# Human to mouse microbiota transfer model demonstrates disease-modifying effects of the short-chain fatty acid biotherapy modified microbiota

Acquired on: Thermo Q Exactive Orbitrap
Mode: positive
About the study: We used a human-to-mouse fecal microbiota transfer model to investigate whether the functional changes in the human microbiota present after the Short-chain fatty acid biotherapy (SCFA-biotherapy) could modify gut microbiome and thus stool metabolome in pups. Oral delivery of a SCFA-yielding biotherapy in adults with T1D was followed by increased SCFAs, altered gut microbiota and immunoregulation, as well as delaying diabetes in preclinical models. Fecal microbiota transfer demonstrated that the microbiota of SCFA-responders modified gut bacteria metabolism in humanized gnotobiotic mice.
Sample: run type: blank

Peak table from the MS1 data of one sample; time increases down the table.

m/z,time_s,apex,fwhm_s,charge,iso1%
357.2832,870,8.6e4,5,-,-
169.0404,871,2.5e5,16,-,-
285.7433,871,1.4e5,24,-,-
453.2783,871,1.4e5,10,-,-
176.0568,871,1.3e5,43,-,-
260.0132,871,1.2e5,18,-,-
275.0049,871,1.2e5,11,-,-
185.1293,871,1.0e5,10,-,-
340.7191,872,1.1e5,9,-,-
378.1771,872,1.1e5,51,-,-
343.1546,873,1.2e5,48,-,-
138.1059,873,1.1e5,12,-,-
198.0389,874,2.0e5,21,-,-
234.1837,874,1.7e5,41,-,-
124.0729,874,1.3e5,13,-,-
124.0795,874,9.0e4,13,-,-
148.0609,875,1.2e5,48,-,-
302.8697,875,1.1e5,46,-,-
368.8423,875,1.1e5,5,-,-
260.9128,875,9.5e4,6,-,-
282.1580,875,8.7e4,13,-,-
340.3288,876,1.6e5,16,-,-
340.2048,876,1.3e5,13,-,-
86.0966,876,1.1e5,41,-,-
227.1995,876,9.5e4,10,-,-
212.0790,877,3.1e5,24,-,-
225.1466,877,1.4e5,64,-,-
148.0398,877,1.1e5,12,-,-
355.1889,877,1.0e5,7,-,-
509.2777,877,1.0e5,65,-,-
154.0681,877,1.0e5,9,-,-
293.1613,877,9.3e4,31,-,-
100.1115,878,1.1e5,7,-,-
199.1700,878,8.8e4,23,-,-
325.0505,879,2.1e5,35,-,-
259.2136,879,1.4e5,107,-,-
111.0556,879,9.2e4,6,-,-
164.0852,879,3.9e5,21,-,-
187.0708,879,2.0e5,17,-,-
135.0801,879,1.9e5,15,-,-
307.2134,879,1.1e5,5,-,-
212.1399,879,9.8e4,6,-,-
542.8556,879,9.6e4,6,-,-
172.1090,880,3.6e5,83,-,-
238.1552,880,1.5e5,14,-,-
300.7069,880,1.5e5,35,-,-
209.0864,880,1.3e5,44,-,-
336.2291,880,1.1e5,17,-,-
262.1443,880,1.0e5,10,-,-
86.0602,880,9.5e4,18,-,-
212.1128,881,2.5e5,4,-,-
187.1449,881,9.6e4,33,-,-
252.1084,882,1.8e5,114,-,-
434.8145,882,1.2e5,33,-,-
267.1271,884,1.5e5,131,-,-
167.0921,884,1.2e5,4,-,-
365.2058,884,1.1e5,9,-,-
260.9126,884,1.1e5,6,-,-
305.0640,884,9.1e4,7,-,-
242.1257,884,8.5e4,18,-,-
100.1124,885,1.7e5,19,-,-
452.3575,885,1.3e5,254,-,-
212.0142,885,9.3e4,14,-,-
234.0967,885,9.2e4,14,-,-
102.0341,885,8.9e4,20,-,-
254.1029,886,1.5e5,90,-,-
320.0942,886,1.4e5,24,-,-
277.9665,886,1.4e5,17,-,-
238.1443,886,1.2e5,73,-,-
110.0603,886,8.6e4,11,-,-
178.0191,887,1.7e5,12,-,-
277.7316,887,1.3e5,18,-,-
132.9651,887,1.1e5,121,-,-
343.9382,887,1.1e5,10,-,-
236.8975,887,1.0e5,8,-,-
146.0756,887,9.3e4,16,-,-
209.0692,887,9.3e4,7,-,-
211.1813,888,9.7e4,11,-,-
93.0589,889,1.3e5,12,-,-
280.1653,889,1.0e5,12,-,-
111.0556,890,1.1e5,18,-,-
212.0684,891,1.8e5,33,-,-
212.0567,891,1.7e5,23,-,-
213.1789,891,1.5e5,15,-,-
171.1208,891,9.9e4,56,-,-
113.0712,891,8.6e4,7,-,-
90.0552,892,2.6e5,44,-,-
153.0715,892,1.8e5,14,-,-
340.2044,892,1.3e5,10,-,-
453.4102,892,1.2e5,17,-,-
288.0770,892,1.0e5,19,-,-
93.0652,893,1.3e5,16,-,-
153.0780,893,1.3e5,30,-,-
362.2426,893,9.5e4,6,-,-
454.3816,893,9.5e4,12,-,-
204.0892,893,9.3e4,50,-,-
304.0717,893,9.3e4,29,-,-
174.1355,894,3.3e5,43,-,-
340.3287,894,1.9e5,8,-,-
260.0131,894,1.2e5,18,-,-
